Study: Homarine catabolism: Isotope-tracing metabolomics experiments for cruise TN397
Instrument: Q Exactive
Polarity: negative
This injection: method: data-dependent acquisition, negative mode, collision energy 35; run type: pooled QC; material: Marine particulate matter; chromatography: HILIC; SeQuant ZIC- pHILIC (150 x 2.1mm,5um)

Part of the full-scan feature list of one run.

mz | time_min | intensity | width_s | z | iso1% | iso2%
122.035 | 21.73 | 3.7e5 | 3 | - | - | -
105.045 | 21.73 | 3.2e5 | 5 | - | - | -
61.016 | 21.74 | 3.8e5 | 2 | - | - | -
61.017 | 21.74 | 4.5e5 | 4 | - | - | -
61.017 | 21.74 | 4.4e5 | 1 | - | - | -
61.115 | 21.76 | 1.2e5 | 2 | - | - | -
92.049 | 21.77 | 1.1e5 | 205 | - | - | -
112.998 | 21.77 | 1.0e5 | 57 | - | - | -
122.035 | 21.80 | 3.2e5 | 4 | - | - | -
95.024 | 21.80 | 3.2e5 | 13 | - | - | -
81.045 | 21.83 | 3.9e5 | 6 | - | - | -
86.024 | 21.83 | 3.9e5 | 2 | - | - | -
122.035 | 21.83 | 3.7e5 | 2 | - | - | -
61.996 | 21.83 | 2.5e5 | 27 | - | - | -
80.964 | 21.85 | 4.2e5 | 15 | - | - | -
82.040 | 21.86 | 4.1e5 | 12 | - | - | -
122.035 | 21.86 | 3.8e5 | 2 | - | - | -
87.044 | 21.87 | 1.9e5 | 28 | - | - | -
101.060 | 21.87 | 1.4e5 | 167 | - | - | -
76.990 | 21.88 | 4.1e5 | 20 | - | - | -
61.115 | 21.88 | 1.6e5 | 4 | - | - | -
82.029 | 21.89 | 4.7e5 | 30 | - | - | -
122.035 | 21.89 | 3.7e5 | 2 | - | - | -
76.987 | 21.89 | 3.4e5 | 3 | - | - | -
93.033 | 21.89 | 1.9e5 | 70 | - | - | -
94.992 | 21.89 | 1.0e5 | 13 | - | - | -
98.966 | 21.90 | 3.0e5 | 29 | - | - | -
61.017 | 21.90 | 6.0e5 | 3 | - | - | -
132.983 | 21.90 | 5.5e5 | 67 | - | - | -
74.024 | 21.90 | 2.9e5 | 188 | - | - | -
61.001 | 21.90 | 2.7e5 | 3 | - | - | -
96.008 | 21.91 | 9.8e4 | 109 | - | - | -
61.017 | 21.94 | 4.6e5 | 4 | - | - | -
86.024 | 21.94 | 4.3e5 | 27 | - | - | -
81.045 | 21.94 | 4.2e5 | 4 | - | - | -
122.035 | 21.94 | 3.6e5 | 1 | - | - | -
90.009 | 21.94 | 2.7e5 | 21 | 1 | 6 | -
93.008 | 21.94 | 2.7e5 | 46 | - | - | -
134.035 | 21.96 | 2.9e5 | 23 | - | - | -
122.035 | 21.97 | 3.5e5 | 2 | - | - | -
